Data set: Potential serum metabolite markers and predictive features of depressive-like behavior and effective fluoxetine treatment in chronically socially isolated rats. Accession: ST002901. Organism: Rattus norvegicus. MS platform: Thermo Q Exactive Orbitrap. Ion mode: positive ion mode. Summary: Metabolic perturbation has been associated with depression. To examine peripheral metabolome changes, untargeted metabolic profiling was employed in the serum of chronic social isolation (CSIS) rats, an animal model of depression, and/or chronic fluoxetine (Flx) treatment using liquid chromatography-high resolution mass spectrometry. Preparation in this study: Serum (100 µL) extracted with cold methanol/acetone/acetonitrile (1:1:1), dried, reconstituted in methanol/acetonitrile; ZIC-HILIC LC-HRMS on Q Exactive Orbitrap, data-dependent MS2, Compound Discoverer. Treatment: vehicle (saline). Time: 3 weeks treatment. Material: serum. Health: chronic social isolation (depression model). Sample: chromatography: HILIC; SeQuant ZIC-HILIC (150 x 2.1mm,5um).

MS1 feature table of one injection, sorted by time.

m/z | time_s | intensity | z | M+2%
81.042 | 988 | 4.1e4 | - | -
156.138 | 988 | 3.6e4 | - | -
257.303 | 988 | 3.0e4 | - | -
221.092 | 988 | 2.5e4 | - | -
127.050 | 988 | 2.3e4 | - | -
98.096 | 988 | 2.3e4 | - | -
140.107 | 988 | 2.2e4 | - | -
206.072 | 988 | 1.9e4 | - | -
256.262 | 988 | 1.7e4 | - | -
152.082 | 988 | 1.6e4 | - | -
176.116 | 991 | 1.5e6 | 1 | -
349.230 | 991 | 1.5e6 | - | -
197.100 | 991 | 1.4e6 | 1 | -
158.092 | 991 | 1.4e6 | - | -
70.065 | 991 | 3.7e5 | - | -
184.124 | 991 | 2.9e5 | - | -
114.102 | 991 | 1.7e5 | - | -
157.108 | 991 | 1.3e5 | - | -
179.090 | 991 | 1.0e5 | - | -
167.104 | 991 | 9.2e4 | - | -
138.105 | 991 | 9.2e4 | - | -
122.084 | 991 | 8.9e4 | - | -
275.043 | 991 | 7.4e4 | - | -
292.197 | 991 | 6.5e4 | - | -
207.109 | 991 | 6.3e4 | - | -
213.074 | 991 | 3.9e4 | - | -
270.064 | 991 | 3.7e4 | - | -
165.112 | 991 | 2.5e4 | - | -
140.082 | 991 | 1.8e4 | - | -
167.089 | 991 | 1.7e4 | - | -
167.998 | 991 | 1.6e4 | - | -
175.127 | 995 | 7.3e5 | - | -
175.125 | 995 | 5.0e5 | - | -
371.211 | 995 | 3.8e5 | - | -
60.045 | 995 | 2.8e5 | - | -
252.133 | 995 | 1.2e5 | - | -
83.068 | 995 | 9.1e4 | - | -
198.097 | 995 | 3.2e4 | - | -
191.139 | 998 | 1.1e6 | 1 | 2
126.102 | 998 | 3.2e5 | - | -
153.066 | 998 | 3.2e5 | - | -
204.134 | 998 | 1.6e5 | - | -
171.090 | 998 | 1.5e5 | - | -
109.076 | 998 | 1.3e5 | - | -
124.087 | 998 | 1.0e5 | - | -
83.051 | 998 | 8.5e4 | - | -
83.070 | 998 | 4.3e4 | - | -
274.186 | 998 | 2.8e4 | - | -
83.045 | 998 | 2.5e4 | - | -
87.100 | 998 | 2.4e4 | - | -
174.081 | 998 | 2.3e4 | - | -
75.063 | 998 | 1.9e4 | - | -
222.148 | 998 | 1.6e4 | - | -
64.016 | 1001 | 8.7e5 | - | -
125.071 | 1001 | 1.4e5 | - | -
210.112 | 1001 | 1.9e4 | - | -
88.076 | 1005 | 9.0e5 | - | -
60.056 | 1005 | 3.5e5 | - | -
214.647 | 1005 | 6.8e4 | - | -
393.297 | 1005 | 4.9e4 | - | -
189.073 | 1005 | 4.1e4 | - | -
354.931 | 1005 | 2.4e4 | - | -
787.600 | 1005 | 1.7e4 | - | -
108.057 | 1005 | 1.6e4 | - | -
179.128 | 1008 | 6.7e5 | 2 | -
302.134 | 1008 | 6.0e5 | - | -
209.128 | 1008 | 2.6e5 | - | -
221.149 | 1008 | 2.4e5 | - | -
242.641 | 1008 | 1.6e5 | - | -
357.248 | 1011 | 2.8e5 | 1 | -
337.171 | 1011 | 7.6e4 | - | -
171.076 | 1011 | 2.0e4 | - | -
197.128 | 1011 | 1.8e4 | - | -
124.082 | 1011 | 1.6e4 | - | -
61.040 | 1015 | 9.5e5 | - | -
191.076 | 1015 | 8.9e5 | 1 | -
293.217 | 1015 | 6.8e5 | - | -
169.094 | 1015 | 5.8e5 | - | -
83.058 | 1015 | 4.7e5 | - | -
90.094 | 1015 | 2.2e5 | - | -
227.113 | 1015 | 2.2e5 | - | -
359.163 | 1015 | 2.0e5 | - | -
315.199 | 1015 | 2.0e5 | - | -
131.083 | 1015 | 1.9e5 | - | -
347.136 | 1015 | 1.7e5 | - | -
369.249 | 1015 | 1.6e5 | - | -
524.370 | 1015 | 1.5e5 | - | -
247.037 | 1015 | 1.2e5 | - | -
111.091 | 1015 | 1.1e5 | - | -
136.100 | 1015 | 1.1e5 | - | -
83.068 | 1015 | 9.2e4 | - | -
369.118 | 1015 | 7.9e4 | - | -
160.097 | 1015 | 7.3e4 | - | -
399.143 | 1015 | 7.0e4 | - | -
142.086 | 1015 | 5.2e4 | - | -
337.181 | 1015 | 4.8e4 | - | -
113.060 | 1015 | 3.6e4 | - | -
156.102 | 1015 | 3.5e4 | - | -
99.055 | 1015 | 3.3e4 | - | -
242.058 | 1015 | 3.3e4 | - | -
212.094 | 1015 | 3.2e4 | - | -
96.057 | 1015 | 2.6e4 | - | -
225.196 | 1015 | 2.6e4 | - | -
200.128 | 1015 | 2.4e4 | - | -
133.032 | 1015 | 2.4e4 | - | -
171.112 | 1015 | 2.4e4 | - | -
368.424 | 1015 | 2.3e4 | - | -
207.051 | 1015 | 2.2e4 | - | -
546.352 | 1015 | 2.1e4 | - | -
109.071 | 1015 | 2.1e4 | - | -
236.164 | 1015 | 1.9e4 | - | -
808.578 | 1015 | 1.9e4 | - | -
147.119 | 1018 | 6.9e5 | - | -
112.075 | 1018 | 3.0e5 | - | -
130.091 | 1018 | 3.0e5 | - | -
154.123 | 1018 | 1.9e5 | - | -
101.107 | 1018 | 1.9e5 | - | -
527.249 | 1018 | 7.9e4 | - | -
185.630 | 1018 | 6.5e4 | - | -
497.341 | 1018 | 5.1e4 | - | -
783.569 | 1018 | 3.1e4 | - | -
760.578 | 1018 | 2.7e4 | - | -
811.599 | 1018 | 2.3e4 | - | -
140.010 | 1018 | 2.2e4 | - | -
126.128 | 1018 | 2.1e4 | - | -
518.320 | 1018 | 2.0e4 | - | -
184.108 | 1021 | 3.5e4 | - | -
103.058 | 1021 | 1.9e4 | - | -
146.165 | 1025 | 7.2e5 | - | -
74.060 | 1025 | 4.0e5 | 1 | -
76.039 | 1025 | 1.7e5 | - | -
104.107 | 1028 | 1.5e6 | - | -
241.129 | 1028 | 8.8e5 | - | -
123.594 | 1028 | 2.7e5 | - | -
205.154 | 1028 | 2.6e5 | - | -
229.154 | 1028 | 6.1e4 | - | -
83.081 | 1028 | 5.1e4 | - | -
117.102 | 1028 | 3.8e4 | - | -
279.154 | 1028 | 2.8e4 | - | -
228.268 | 1028 | 2.1e4 | - | -
218.138 | 1028 | 2.0e4 | - | -
137.107 | 1028 | 1.6e4 | - | -
204.134 | 1031 | 1.4e5 | - | -
83.068 | 1031 | 7.2e4 | - | -
70.065 | 1035 | 1.2e6 | 1 | -
105.042 | 1035 | 4.0e5 | - | -
161.128 | 1035 | 1.2e5 | - | -
226.116 | 1035 | 9.1e4 | - | -
97.076 | 1035 | 6.7e4 | - | -
166.122 | 1035 | 1.9e4 | - | -
146.165 | 1038 | 9.0e5 | - | -
177.061 | 1038 | 5.8e5 | - | -
164.074 | 1038 | 4.5e5 | - | -
265.186 | 1038 | 4.3e5 | - | -
102.055 | 1038 | 3.6e5 | - | -
155.079 | 1038 | 3.1e5 | - | -
60.045 | 1038 | 2.8e5 | - | -
190.156 | 1038 | 2.1e5 | - | -
144.138 | 1038 | 2.0e5 | - | -
134.094 | 1038 | 1.4e5 | - | -
331.132 | 1038 | 1.1e5 | - | -
319.105 | 1038 | 9.1e4 | - | -
233.021 | 1038 | 8.7e4 | - | -
341.087 | 1038 | 5.7e4 | - | -
117.067 | 1038 | 4.3e4 | - | -
201.072 | 1038 | 2.0e4 | - | -
211.141 | 1041 | 4.6e4 | - | -
152.036 | 1041 | 2.1e4 | - | -
230.247 | 1041 | 1.7e4 | - | -
167.089 | 1041 | 1.7e4 | - | -
144.982 | 1045 | 7.4e5 | - | -
244.128 | 1045 | 4.4e5 | 1 | 5
83.058 | 1045 | 3.3e5 | - | -
255.003 | 1045 | 3.1e4 | - | -
153.113 | 1048 | 3.4e5 | - | -
133.105 | 1048 | 7.0e4 | - | -
129.074 | 1048 | 2.9e4 | - | -
164.091 | 1048 | 2.1e4 | - | -
109.071 | 1048 | 1.6e4 | - | -
129.102 | 1051 | 2.6e5 | - | -
213.098 | 1051 | 6.5e4 | - | -
299.182 | 1051 | 3.6e4 | - | -
112.099 | 1051 | 3.5e4 | - | -
83.074 | 1051 | 1.8e4 | - | -
195.993 | 1051 | 1.7e4 | - | -
163.133 | 1051 | 1.6e4 | - | -
195.160 | 1054 | 1.0e5 | - | -
145.097 | 1054 | 3.3e4 | - | -
242.283 | 1054 | 2.3e4 | - | -
176.113 | 1054 | 2.2e4 | - | -
132.987 | 1054 | 2.1e4 | - | -
134.081 | 1054 | 1.8e4 | - | -
274.273 | 1054 | 1.6e4 | - | -
132.102 | 1058 | 9.7e5 | - | -
90.055 | 1058 | 8.0e5 | - | -
130.159 | 1058 | 4.8e5 | - | -
74.060 | 1058 | 4.4e5 | - | -
141.113 | 1058 | 2.9e5 | - | -
155.118 | 1058 | 8.7e4 | - | -
260.171 | 1058 | 5.6e4 | - | -
